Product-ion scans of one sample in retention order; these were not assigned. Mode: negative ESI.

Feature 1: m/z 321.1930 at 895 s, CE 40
large: [76.9704, 303.1825, 321.1924]
small: [74.9908, 94.9810, 96.9602, 134.9936, 136.9726, 150.9893, 152.9684, 256.9562, 287.1515, 302.2772, 302.3163, 305.1606]

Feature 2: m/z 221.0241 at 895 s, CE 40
large: [221.0239]
small: [64.0309, 88.0062, 89.0025]

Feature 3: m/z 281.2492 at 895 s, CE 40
large: [281.2492]
small: [281.1538, 281.3048, 281.3234]

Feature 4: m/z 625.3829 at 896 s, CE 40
large: [363.1498, 381.1599]
small: [210.9566, 365.1277, 625.3823]

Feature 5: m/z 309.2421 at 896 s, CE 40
large: [255.2339]
small: [73.0767, 112.0761, 197.9264, 295.2253, 302.3105, 309.2418]

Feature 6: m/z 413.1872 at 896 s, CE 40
large: [168.9636]
small: [154.9480, 186.9736, 281.2477, 302.3036, 381.1583, 413.1877]

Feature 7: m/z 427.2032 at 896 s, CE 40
large: [168.9635, 182.9792, 395.1754, 427.2008]
small: [143.1180, 152.1033, 154.9480, 363.1493, 410.4262]

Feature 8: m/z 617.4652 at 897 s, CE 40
large: [281.2494]

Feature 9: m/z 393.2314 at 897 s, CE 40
large: [149.0092, 303.1815, 379.2168, 393.2331]
small: [78.9593, 89.0255, 134.9952, 167.0200, 227.7705, 239.3026, 287.1525, 309.8999, 311.2356, 319.1765, 361.2059, 377.2007]

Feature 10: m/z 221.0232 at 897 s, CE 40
large: [221.0241]
small: [64.9180, 74.0623, 89.0025, 172.9545, 203.0145]

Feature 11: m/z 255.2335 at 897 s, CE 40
large: [255.2338]
small: [255.1689, 255.3151]

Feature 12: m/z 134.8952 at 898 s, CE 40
large: [134.8951]
small: [99.9262, 117.9197, 120.9771]

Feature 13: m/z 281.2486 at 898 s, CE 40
large: [281.2493]
small: [281.1536, 281.3234]

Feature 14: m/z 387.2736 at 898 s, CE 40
large: [105.0176, 116.9287, 281.2490]
small: [59.0139, 77.0476, 104.0211, 117.0366, 224.9547, 282.2510, 305.2493, 343.1390]

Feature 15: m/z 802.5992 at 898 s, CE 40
large: [281.2495, 506.3260]
small: [78.9594, 224.0691]

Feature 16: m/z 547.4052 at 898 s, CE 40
large: [303.1823, 547.4055]
small: [134.9948, 136.9740, 149.0102, 287.1510, 302.2925, 303.2223, 321.1926, 531.3716]

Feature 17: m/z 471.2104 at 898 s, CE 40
large: [208.9771, 210.9564, 226.9876, 363.1505, 381.1603]
small: [60.0800, 91.9958, 189.0366, 212.9363, 220.9756, 244.9989, 365.1271, 455.1800, 471.2116]

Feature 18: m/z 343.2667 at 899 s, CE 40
large: [99.9263, 115.9214, 173.9452, 174.9526, 176.8961, 176.9320, 177.9035, 302.2988]
small: [108.8543, 157.9783]

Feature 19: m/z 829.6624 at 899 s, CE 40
large: [281.2495]
small: [302.3033, 547.4047]

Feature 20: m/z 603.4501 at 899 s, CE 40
large: [281.2494]
small: [302.2778]

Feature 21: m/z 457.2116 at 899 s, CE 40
large: [59.0140, 175.0235, 281.2495, 457.2062]
small: [90.9338, 99.9263, 101.9247, 126.9306, 149.1343, 152.9951, 255.2335, 398.1977, 407.6675]

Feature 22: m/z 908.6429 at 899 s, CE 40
large: [381.1597, 382.1619, 625.3810, 626.3847]
small: [213.9371, 315.0883, 363.1496, 364.1499]

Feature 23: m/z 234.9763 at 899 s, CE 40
large: [59.0140]
small: [103.0020, 148.9393, 207.9529, 234.9769]

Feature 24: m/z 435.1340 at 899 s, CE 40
large: [435.1344]
small: [78.9595, 99.9264, 115.9212, 152.9963, 177.9033, 233.9112, 235.8908, 235.9280, 236.8624, 237.8705, 265.9381, 275.9592, 302.2706, 302.3124, 387.1130, 405.1231, 420.1101]

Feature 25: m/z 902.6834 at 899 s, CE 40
large: [281.2497, 902.6834]
small: [195.7956, 282.2525, 302.2712, 302.3044]

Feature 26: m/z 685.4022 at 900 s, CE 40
large: [363.1492, 381.1597, 625.3853]
small: [80.9703, 210.9555, 302.3029, 365.1286, 423.1180, 441.1255]

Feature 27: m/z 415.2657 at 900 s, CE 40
large: [133.0097, 281.2495]
small: [132.0134, 282.2528]

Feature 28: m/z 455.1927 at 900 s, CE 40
large: [99.9262, 126.9304, 455.1929]
small: [59.0140, 100.9267, 115.9210, 116.9290, 142.9250, 143.9335, 158.9205, 198.9524, 200.9680, 255.2344]

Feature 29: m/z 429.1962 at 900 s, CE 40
large: [115.9211]
small: [99.9262, 100.9339, 116.9292, 147.0253, 172.9554, 281.2497, 429.1979]

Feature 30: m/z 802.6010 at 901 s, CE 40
large: [281.2494, 506.3261]
small: [78.9593, 152.9970, 224.0710, 281.2137, 506.4092]

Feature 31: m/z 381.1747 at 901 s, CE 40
large: [99.9261, 115.9211, 116.9289, 381.1747]
small: [59.0140, 100.9337]

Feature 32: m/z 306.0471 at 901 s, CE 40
large: [174.0243, 175.0215, 288.0349]
small: [130.0186, 130.1544, 130.8705, 131.0141, 250.8794, 302.3024, 306.0458]

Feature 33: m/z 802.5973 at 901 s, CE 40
large: [281.2497, 506.3271]
small: [78.9592, 302.3016, 737.8714]

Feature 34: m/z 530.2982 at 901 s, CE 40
large: [174.0246, 302.3018]
small: [175.0210, 201.8591, 294.1167, 439.2782, 439.7363, 461.4130]

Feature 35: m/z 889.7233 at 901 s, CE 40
large: [281.2494, 585.4877]
small: [65.0545, 260.9245]

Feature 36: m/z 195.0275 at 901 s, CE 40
large: [131.0143, 132.0133, 133.0093, 175.0224, 176.0203, 177.0174]
small: [65.0019, 86.9469, 90.0476, 102.0804, 130.0174, 163.0255, 175.0393, 182.2194]

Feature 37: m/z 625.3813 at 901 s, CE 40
large: [363.1494, 381.1601]
small: [210.9563, 365.1290, 625.3843]

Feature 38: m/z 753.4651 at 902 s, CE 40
large: [208.9774, 210.9571, 226.9871, 381.1605, 471.2098]
small: [55.9519, 213.9132, 258.0072, 281.2495, 363.1466, 466.3406, 713.4586]

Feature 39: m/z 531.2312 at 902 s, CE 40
large: [137.0690, 140.1369, 175.0208, 226.9868, 302.3024, 313.9128, 381.1602, 471.2079]

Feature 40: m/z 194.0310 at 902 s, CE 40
large: [129.9049, 130.0172, 131.0142, 132.0130, 174.0249, 176.0193]

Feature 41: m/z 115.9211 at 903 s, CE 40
large: [99.9261, 115.9210]
small: [100.9262]

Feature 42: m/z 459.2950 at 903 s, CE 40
large: [373.1850, 459.2948]
small: [51.0332, 59.0140, 64.8956, 101.9809, 143.8177, 144.0685, 177.0163, 202.9799, 214.9161, 281.2504, 282.2541, 329.0628, 359.1694, 360.3628, 406.1849]

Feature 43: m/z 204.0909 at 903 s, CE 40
large: [116.9288, 141.9290, 142.9254, 160.9360]
small: [159.9395, 161.1231]

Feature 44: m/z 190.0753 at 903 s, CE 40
large: [58.9946, 158.0492]
small: [52.0039, 57.9984, 148.9394]

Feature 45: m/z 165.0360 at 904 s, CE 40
large: [145.0300, 149.0098]
small: [88.0970, 118.9249, 146.0293, 153.1789]

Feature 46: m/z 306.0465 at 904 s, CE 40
large: [131.0140, 164.0442, 174.0249, 175.0211, 288.0358, 302.2919]
small: [54.0508, 65.9007, 130.0176, 150.8245]

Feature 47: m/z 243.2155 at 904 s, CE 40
large: [243.2156]
small: [53.0360, 89.0431, 100.0307, 112.0535, 141.9288, 142.9254, 187.0510, 227.1843]

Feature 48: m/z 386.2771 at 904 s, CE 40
large: [99.9257, 104.0214, 116.9292, 177.9044, 183.9210, 281.2508, 302.2971, 343.1403]

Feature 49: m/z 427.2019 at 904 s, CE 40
large: [168.9635, 182.9791, 395.1768, 427.2020]
small: [129.9588, 149.1303, 302.2780, 302.3123, 363.1501, 379.1407, 411.1730]

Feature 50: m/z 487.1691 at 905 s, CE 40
large: [302.2965, 487.1674]
small: [101.9578, 130.0283, 242.9444, 423.1151, 455.1447]

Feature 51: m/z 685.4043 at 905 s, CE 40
large: [363.1502, 381.1602, 625.3834]
small: [78.9596, 101.1353, 176.8916, 210.9570, 270.9235, 302.2853, 331.2629, 365.1288, 381.1037, 423.1140, 441.1276, 452.8666, 510.4712, 585.2982, 609.3513]

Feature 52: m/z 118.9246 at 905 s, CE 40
large: [118.9247]
small: [78.1060, 99.9262, 101.9243]

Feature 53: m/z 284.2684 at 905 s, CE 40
large: [284.2680]
small: [175.0304, 199.8538, 234.2648]

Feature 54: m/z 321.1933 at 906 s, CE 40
large: [76.9704, 303.1820, 321.1929]
small: [54.9265, 74.9910, 94.9809, 134.9945, 150.9893, 152.9687, 287.1510, 302.3021, 305.1613, 319.6564]

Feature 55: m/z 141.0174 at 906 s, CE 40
large: [59.0140, 90.2115]
small: [71.7304, 77.8966, 82.4873, 91.1474, 111.2001, 121.3987]

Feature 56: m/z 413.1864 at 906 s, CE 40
large: [168.9635]
small: [154.9478, 186.9743, 302.2775, 331.2663, 381.1607, 413.1855]

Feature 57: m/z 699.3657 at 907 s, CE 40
large: [302.2823, 395.1746, 699.3656]
small: [78.9592, 150.9062, 198.7927, 302.3175, 455.1411, 486.6636, 651.6499]

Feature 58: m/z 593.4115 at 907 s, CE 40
large: [222.1520, 271.1967, 355.0976, 422.2153, 463.6653]

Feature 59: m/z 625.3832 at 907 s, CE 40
large: [363.1497, 381.1601]
small: [210.9567, 365.1278, 625.3835]

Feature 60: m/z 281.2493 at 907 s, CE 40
large: [281.2493]
small: [281.1735, 281.1906, 281.3476]

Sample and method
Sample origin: Mus musculus
Acquired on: Thermo Q Exactive HF hybrid Orbitrap
Material: anterior cingulate cortex
Genotype: wild type
Strain: C57 (wild-type control for Shank3b)
Sample: chromatography: Reversed phase; Thermo Hypersil GOLD aQ (100 x 2.1mm,1.9um); sample source: Anterior Cingulate Cortex
Data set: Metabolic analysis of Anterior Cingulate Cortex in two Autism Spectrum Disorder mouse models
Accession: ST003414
